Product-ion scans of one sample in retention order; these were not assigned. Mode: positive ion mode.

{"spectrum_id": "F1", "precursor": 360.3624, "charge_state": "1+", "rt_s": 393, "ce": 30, "data": [[80.949, 33], [91.055, 54], [104.108, 42], [104.993, 33], [132.138, 65], [136.112, 59], [258.280, 50], [296.292, 30], [360.363, 100]]}

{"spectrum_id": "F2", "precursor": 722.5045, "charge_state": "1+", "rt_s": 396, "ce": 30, "data": [[79.084, 33], [89.060, 100], [92.076, 59], [92.080, 41], [413.152, 40]]}

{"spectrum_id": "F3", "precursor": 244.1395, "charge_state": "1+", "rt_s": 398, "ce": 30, "data": [[57.070, 9], [62.982, 15], [92.077, 18], [98.976, 55], [101.009, 49], [104.993, 21], [116.986, 34], [119.019, 96], [120.019, 21], [137.030, 31], [142.035, 100], [144.032, 12], [158.012, 10], [160.045, 63], [161.041, 16], [161.066, 80], [162.067, 13], [163.063, 25], [178.057, 18], [179.076, 42], [180.053, 12], [230.006, 10]]}

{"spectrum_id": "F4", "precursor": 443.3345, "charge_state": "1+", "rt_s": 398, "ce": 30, "data": [[57.083, 11], [59.061, 100], [92.075, 13], [177.911, 12], [349.925, 14], [443.333, 56]]}

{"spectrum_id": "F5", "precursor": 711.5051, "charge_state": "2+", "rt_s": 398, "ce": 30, "data": [[99.625, 73], [116.546, 70], [151.115, 72], [293.258, 77], [370.173, 100], [443.283, 89], [579.851, 88], [601.727, 79], [655.189, 84], [816.606, 100]]}

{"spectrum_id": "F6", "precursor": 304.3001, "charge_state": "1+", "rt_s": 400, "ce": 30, "data": [[60.045, 14], [90.903, 13], [91.055, 39], [92.075, 17], [104.992, 24], [128.954, 17], [152.200, 18], [212.237, 27], [240.234, 20], [302.307, 19], [304.299, 100]]}

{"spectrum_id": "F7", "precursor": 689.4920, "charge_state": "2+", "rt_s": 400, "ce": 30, "data": [[133.086, 100], [134.788, 34]]}

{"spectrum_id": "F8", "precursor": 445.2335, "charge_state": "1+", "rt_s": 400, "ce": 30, "data": [[59.061, 100], [75.964, 18], [162.964, 21], [306.242, 26], [442.880, 22], [443.334, 34]]}

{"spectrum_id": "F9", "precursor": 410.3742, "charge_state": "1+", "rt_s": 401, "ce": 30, "data": [[59.061, 100], [130.172, 7], [196.798, 7], [347.994, 9]]}

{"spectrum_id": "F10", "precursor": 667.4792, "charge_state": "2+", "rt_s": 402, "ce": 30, "data": [[93.631, 46], [99.428, 49], [99.945, 40], [133.086, 100], [154.346, 44], [172.636, 51], [177.112, 55], [232.429, 41], [263.675, 52], [397.975, 40], [565.132, 48], [654.813, 48], [793.911, 54]]}

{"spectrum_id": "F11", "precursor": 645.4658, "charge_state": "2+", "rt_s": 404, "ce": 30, "data": [[105.379, 47], [133.087, 100], [136.941, 57], [186.034, 46], [215.678, 40], [232.105, 53], [320.555, 42]]}

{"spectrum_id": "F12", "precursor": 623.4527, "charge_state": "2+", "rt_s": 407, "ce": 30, "data": [[89.060, 83], [92.077, 63], [96.971, 34], [104.980, 31], [133.086, 100], [211.125, 32], [264.259, 39], [340.778, 34], [411.979, 33], [511.219, 37], [558.223, 32], [789.598, 44], [850.200, 38], [969.477, 38], [1143.367, 37]]}

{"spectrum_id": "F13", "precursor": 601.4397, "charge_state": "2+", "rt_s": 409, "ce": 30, "data": [[83.896, 19], [85.102, 20], [89.060, 100], [92.078, 52], [102.068, 22], [113.033, 24], [133.086, 62], [133.419, 21], [148.540, 27], [162.476, 22], [177.112, 35], [200.814, 23], [297.271, 22], [330.623, 23], [332.256, 21], [408.610, 25], [504.049, 22], [522.071, 23], [579.517, 23], [707.756, 28]]}

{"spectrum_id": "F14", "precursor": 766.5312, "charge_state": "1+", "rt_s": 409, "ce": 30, "data": [[89.060, 100], [92.079, 43], [119.077, 32], [133.087, 38], [145.122, 33], [148.897, 37], [244.756, 31], [279.239, 37], [429.039, 43], [547.986, 35], [550.698, 36]]}

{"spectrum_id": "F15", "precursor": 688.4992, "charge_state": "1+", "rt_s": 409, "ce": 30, "data": [[91.899, 32], [97.102, 59], [106.135, 35], [125.096, 76], [144.112, 30], [161.187, 37], [199.053, 38], [227.128, 100], [230.796, 37], [265.873, 40], [274.941, 35], [311.938, 34], [358.293, 34], [484.372, 39], [568.624, 38]]}

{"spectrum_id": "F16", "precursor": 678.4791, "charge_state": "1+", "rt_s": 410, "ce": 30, "data": [[71.086, 44], [89.060, 100], [133.086, 82], [184.073, 61], [201.997, 26], [551.492, 33]]}

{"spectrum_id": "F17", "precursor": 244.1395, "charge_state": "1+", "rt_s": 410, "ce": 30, "data": [[88.862, 9], [92.076, 26], [98.976, 59], [101.009, 25], [104.993, 24], [116.986, 21], [119.019, 100], [120.020, 12], [121.016, 12], [124.024, 18], [137.029, 13], [142.035, 70], [144.033, 15], [160.046, 49], [161.040, 20], [161.066, 84], [162.067, 12], [178.055, 10], [179.076, 28]]}

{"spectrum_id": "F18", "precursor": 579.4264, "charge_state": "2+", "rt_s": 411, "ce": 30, "data": [[89.060, 100], [133.086, 80], [136.940, 56], [154.128, 24], [218.942, 34], [315.857, 24], [393.221, 26], [754.931, 28], [777.633, 35], [840.277, 27]]}

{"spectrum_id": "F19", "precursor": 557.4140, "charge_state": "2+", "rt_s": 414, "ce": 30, "data": [[89.060, 100], [91.800, 17], [126.916, 20], [131.209, 19], [133.086, 60], [177.111, 21], [220.091, 22], [238.219, 18], [431.728, 19], [708.407, 22], [1079.471, 22]]}

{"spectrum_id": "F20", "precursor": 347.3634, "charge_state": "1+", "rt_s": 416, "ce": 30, "data": [[63.056, 12], [81.019, 16], [92.076, 47], [118.123, 100], [157.001, 13], [190.971, 14], [225.152, 16], [230.249, 71]]}

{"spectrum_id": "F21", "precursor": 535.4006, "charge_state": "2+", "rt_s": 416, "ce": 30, "data": [[84.860, 40], [85.175, 34], [89.060, 100], [133.086, 78], [168.844, 49], [177.112, 41], [177.316, 40], [183.984, 42], [185.163, 36], [192.546, 38], [213.274, 38], [421.406, 40]]}

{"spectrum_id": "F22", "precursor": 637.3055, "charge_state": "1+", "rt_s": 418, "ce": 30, "data": [[59.061, 37], [69.957, 32], [71.086, 38], [89.060, 100], [97.059, 32], [121.917, 38], [133.086, 47], [147.117, 40], [148.866, 36], [184.073, 73], [205.796, 36], [337.024, 51], [348.933, 42], [450.039, 44], [546.396, 39], [581.245, 97]]}

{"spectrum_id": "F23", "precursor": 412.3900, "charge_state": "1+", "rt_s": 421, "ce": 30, "data": [[59.061, 100], [71.087, 8], [92.077, 14], [291.229, 8]]}

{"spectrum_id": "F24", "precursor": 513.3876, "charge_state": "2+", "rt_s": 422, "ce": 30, "data": [[89.060, 100], [92.077, 67], [133.086, 77], [153.472, 32], [186.995, 35], [198.055, 34], [232.121, 37], [395.293, 33], [707.357, 34]]}

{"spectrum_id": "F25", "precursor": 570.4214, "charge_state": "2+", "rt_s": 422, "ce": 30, "data": [[88.113, 31], [89.061, 100], [120.654, 40], [133.086, 76], [151.827, 34], [332.006, 36], [1130.928, 39]]}

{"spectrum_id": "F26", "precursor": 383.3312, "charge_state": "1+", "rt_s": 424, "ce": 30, "data": [[59.061, 99], [70.941, 54], [88.113, 61], [127.890, 57], [136.941, 79], [383.329, 100]]}

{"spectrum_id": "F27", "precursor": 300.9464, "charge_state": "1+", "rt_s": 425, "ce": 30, "data": [[102.092, 13], [136.941, 32], [240.233, 100]]}

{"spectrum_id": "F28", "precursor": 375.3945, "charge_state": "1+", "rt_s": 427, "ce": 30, "data": [[107.009, 13], [118.123, 100], [119.126, 12], [165.029, 11], [202.989, 11], [258.280, 69], [259.282, 15]]}

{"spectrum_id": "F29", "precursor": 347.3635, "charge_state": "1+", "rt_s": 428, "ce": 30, "data": [[63.976, 15], [92.077, 43], [94.035, 15], [118.123, 100], [184.059, 15], [230.248, 46]]}

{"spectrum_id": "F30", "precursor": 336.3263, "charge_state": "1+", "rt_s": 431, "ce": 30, "data": [[80.969, 30], [83.086, 40], [92.077, 100], [95.086, 36], [128.953, 43], [215.261, 31]]}

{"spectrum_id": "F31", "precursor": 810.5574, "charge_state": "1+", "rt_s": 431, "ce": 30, "data": [[73.985, 58], [89.061, 100], [157.104, 66], [163.945, 81], [301.094, 68], [345.190, 66], [733.463, 85]]}

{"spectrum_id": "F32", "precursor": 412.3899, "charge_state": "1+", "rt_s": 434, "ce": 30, "data": [[59.061, 100]]}

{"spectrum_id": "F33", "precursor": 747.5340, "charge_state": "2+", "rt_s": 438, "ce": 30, "data": [[130.086, 92], [141.621, 81], [169.479, 74], [323.455, 100], [424.933, 79]]}

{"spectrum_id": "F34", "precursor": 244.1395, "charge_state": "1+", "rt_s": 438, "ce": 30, "data": [[73.097, 9], [92.079, 16], [98.976, 53], [101.009, 37], [101.951, 10], [104.992, 14], [116.986, 30], [119.019, 100], [120.020, 10], [121.017, 15], [134.997, 11], [137.030, 26], [142.035, 68], [144.033, 11], [160.045, 47], [161.066, 90], [162.068, 12], [163.063, 13], [177.981, 9], [178.056, 13], [179.077, 32], [206.774, 9], [208.822, 9]]}

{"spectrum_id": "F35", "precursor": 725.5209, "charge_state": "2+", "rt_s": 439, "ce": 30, "data": [[100.455, 25], [133.086, 100], [177.112, 39], [179.458, 28], [375.350, 31], [515.027, 29], [534.419, 35], [539.492, 31], [799.499, 29], [917.223, 39], [1073.284, 33]]}

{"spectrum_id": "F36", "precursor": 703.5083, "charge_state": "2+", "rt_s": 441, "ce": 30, "data": [[102.069, 33], [120.855, 35], [130.150, 32], [133.086, 100], [156.036, 32], [263.674, 39], [342.053, 34], [417.733, 33], [438.140, 36], [465.005, 33]]}

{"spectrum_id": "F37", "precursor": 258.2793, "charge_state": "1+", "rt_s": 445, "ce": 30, "data": [[58.066, 16], [98.976, 100], [114.983, 8], [116.986, 47], [117.023, 8], [134.997, 10], [135.033, 5], [135.957, 4], [140.002, 10], [158.012, 20], [158.972, 16], [159.033, 4], [175.985, 11], [176.023, 11], [176.983, 25], [177.043, 12], [256.263, 9], [258.279, 36]]}

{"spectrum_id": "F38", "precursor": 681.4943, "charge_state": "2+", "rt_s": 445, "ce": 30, "data": [[130.213, 23], [133.086, 100], [184.073, 42], [186.181, 21], [193.869, 20], [203.707, 21], [521.900, 26], [631.772, 24], [904.798, 28], [1077.631, 25]]}

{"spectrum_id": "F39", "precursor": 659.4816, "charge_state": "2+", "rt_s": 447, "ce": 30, "data": [[92.076, 26], [133.086, 100], [134.090, 22], [177.112, 47], [257.414, 21], [265.850, 21], [266.617, 20], [303.854, 22], [445.517, 22], [902.486, 25]]}

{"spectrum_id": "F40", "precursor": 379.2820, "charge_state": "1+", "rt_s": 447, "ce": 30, "data": [[57.352, 33], [57.356, 34], [59.479, 46], [80.697, 47], [89.349, 43], [92.076, 100], [155.302, 55], [185.450, 44], [185.977, 47], [367.484, 43]]}

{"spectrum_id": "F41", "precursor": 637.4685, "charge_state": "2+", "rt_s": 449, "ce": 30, "data": [[89.060, 100], [102.068, 16], [126.429, 12], [132.071, 16], [133.086, 64], [177.113, 25], [283.262, 15], [457.824, 12], [461.768, 15], [937.573, 13]]}

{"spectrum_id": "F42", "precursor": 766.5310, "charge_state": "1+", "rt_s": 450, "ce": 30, "data": [[89.060, 100], [92.075, 74], [92.080, 79], [133.086, 83], [269.087, 57], [341.754, 61], [517.694, 58]]}

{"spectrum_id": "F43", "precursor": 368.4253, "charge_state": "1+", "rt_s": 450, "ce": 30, "data": [[101.060, 29], [102.128, 18], [107.967, 18], [111.044, 29], [116.987, 12], [128.954, 14], [129.054, 25], [147.064, 14], [163.179, 14], [265.783, 13], [267.756, 12], [309.278, 23], [368.427, 100]]}

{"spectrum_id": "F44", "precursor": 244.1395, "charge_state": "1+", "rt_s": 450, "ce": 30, "data": [[80.949, 15], [98.976, 57], [101.009, 33], [103.902, 12], [104.993, 16], [116.986, 25], [119.019, 100], [120.020, 14], [124.025, 10], [137.029, 18], [142.035, 55], [158.011, 13], [160.046, 51], [161.041, 20], [161.066, 78], [162.066, 11], [179.076, 34]]}

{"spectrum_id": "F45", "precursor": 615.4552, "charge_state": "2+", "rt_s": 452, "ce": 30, "data": [[89.060, 100], [92.079, 33], [111.299, 18], [121.848, 14], [133.086, 89], [176.203, 15], [177.112, 34], [321.693, 19], [403.789, 16]]}

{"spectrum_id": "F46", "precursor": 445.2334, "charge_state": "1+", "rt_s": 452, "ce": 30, "data": [[59.061, 100], [162.823, 7], [300.238, 7], [409.175, 7]]}

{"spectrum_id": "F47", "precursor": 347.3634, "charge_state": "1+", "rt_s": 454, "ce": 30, "data": [[57.998, 15], [80.948, 18], [85.943, 17], [92.078, 26], [104.993, 25], [118.123, 100], [128.953, 18], [230.248, 50]]}

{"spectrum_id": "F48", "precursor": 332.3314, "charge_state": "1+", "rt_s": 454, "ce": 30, "data": [[88.925, 36], [91.055, 60], [92.077, 76], [104.107, 75], [118.123, 46], [230.248, 77], [240.267, 63], [249.912, 37], [332.330, 100]]}

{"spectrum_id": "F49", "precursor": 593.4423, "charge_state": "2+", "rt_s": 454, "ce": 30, "data": [[85.803, 17], [87.045, 24], [89.060, 100], [92.131, 18], [119.423, 15], [133.086, 61], [167.923, 18], [177.112, 58], [213.062, 18], [253.588, 20], [441.431, 19], [466.826, 20], [510.293, 28], [714.550, 19]]}

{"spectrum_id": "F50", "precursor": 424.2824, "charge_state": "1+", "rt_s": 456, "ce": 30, "data": [[59.061, 100], [68.995, 49], [88.113, 85], [101.909, 45], [104.992, 54], [126.994, 56], [333.937, 74]]}

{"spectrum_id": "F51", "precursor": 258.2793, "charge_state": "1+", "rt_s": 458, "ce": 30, "data": [[58.066, 18], [92.078, 7], [98.976, 100], [114.983, 4], [116.986, 50], [117.023, 5], [134.997, 15], [135.956, 6], [140.002, 13], [158.012, 25], [158.973, 18], [159.033, 5], [175.985, 12], [176.023, 13], [176.983, 33], [177.018, 7], [177.043, 14], [177.980, 4], [256.262, 9], [258.279, 39]]}

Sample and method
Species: Homo sapiens
Instrument: Thermo Q Exactive Orbitrap
Genotype: IFITM3 overexpression
Strain: THP1
Material: cultured cells
Sample: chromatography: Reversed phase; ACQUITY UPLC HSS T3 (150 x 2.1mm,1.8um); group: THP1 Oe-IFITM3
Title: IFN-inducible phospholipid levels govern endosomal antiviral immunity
